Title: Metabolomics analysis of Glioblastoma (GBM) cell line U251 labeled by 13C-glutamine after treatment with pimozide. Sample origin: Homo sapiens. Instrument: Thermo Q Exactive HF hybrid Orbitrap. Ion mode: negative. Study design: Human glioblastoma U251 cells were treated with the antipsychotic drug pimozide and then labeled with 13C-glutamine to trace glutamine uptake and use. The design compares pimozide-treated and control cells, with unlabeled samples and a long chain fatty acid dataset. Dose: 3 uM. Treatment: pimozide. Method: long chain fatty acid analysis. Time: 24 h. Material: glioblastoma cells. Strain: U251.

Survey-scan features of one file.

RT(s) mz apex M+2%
360 522.221 5.2e6 -
372 239.060 1.4e7 -
372 223.029 3.7e6 -
372 240.060 2.6e6 -
372 241.056 1.4e6 -
376 303.145 1.1e6 -
378 253.145 1.6e7 2
378 209.155 3.7e6 1
387 223.101 7.3e5 4
391 255.106 1.8e6 5
392 243.160 8.3e5 -
402 348.276 4.0e6 -
402 334.260 3.8e6 3
405 337.054 2.8e6 -
408 309.171 2.7e6 -
411 429.081 1.9e6 6
411 447.091 1.0e7 7
413 401.302 1.2e6 -
413 387.287 1.1e6 3
415 207.139 1.1e7 1
416 270.208 1.7e6 2
428 407.281 4.1e6 5
428 453.286 1.1e6 5
428 467.302 8.4e5 5
430 428.172 7.8e5 6
430 445.187 1.5e7 5
430 431.172 1.2e7 5
445 293.176 1.2e7 2
446 283.111 1.4e6 1
447 426.968 2.9e6 -
447 411.232 9.9e5 -
449 269.122 2.2e6 5
451 499.350 7.7e5 6
452 420.251 1.4e7 4
452 434.267 1.2e7 4
452 374.245 8.6e6 3
452 437.241 1.2e6 -
452 492.181 1.1e6 10
453 211.134 7.4e6 -
454 212.138 9.7e5 -
459 237.117 7.7e5 -
461 269.122 2.7e6 -
461 223.134 8.4e5 -
462 541.242 1.1e6 7
464 239.129 4.7e6 1
464 447.135 2.9e6 4
465 412.319 2.5e6 4
467 445.187 9.5e5 -
467 431.172 9.3e5 -
473 195.140 1.0e6 -
475 309.171 1.9e6 -
477 427.123 9.7e5 6
481 395.245 1.0e6 -
484 492.211 9.9e5 5
485 402.007 1.8e7 5
485 416.023 1.5e7 5
485 243.161 1.6e6 -
485 399.007 7.2e5 -
487 541.242 1.2e6 7
487 275.089 9.8e5 -
488 281.176 7.7e5 -
493 194.083 1.3e6 -
500 215.166 7.7e5 3
504 396.251 9.7e5 4
506 293.176 4.3e6 2
510 273.092 1.4e6 2
511 332.245 1.3e6 -
511 346.261 1.4e6 3
511 283.138 9.8e5 -
513 255.197 8.5e5 -
514 249.151 8.4e5 -
515 586.347 1.0e6 7
520 431.185 7.7e6 4
520 445.200 5.7e6 4
520 448.175 8.4e5 8
520 473.219 6.7e6 7
520 459.203 6.0e6 5
520 421.156 7.4e5 33
522 253.181 1.1e6 -
526 468.237 3.8e6 5
527 543.258 1.1e6 8
529 512.300 6.1e6 7
529 526.316 4.8e6 7
530 251.132 8.8e5 -
533 540.295 2.9e6 6
535 615.317 8.5e5 8
543 492.237 1.1e6 -
544 536.300 1.2e6 -
544 550.315 9.3e5 6
544 536.238 9.8e5 5
544 567.259 3.1e6 6
545 424.248 1.3e6 4
548 509.300 8.3e5 6
548 512.300 2.2e7 6
548 526.315 1.8e7 6
548 584.230 9.4e5 11
550 297.153 2.8e6 5
550 243.197 1.1e6 4
551 468.237 3.4e6 -
551 543.258 1.2e6 8
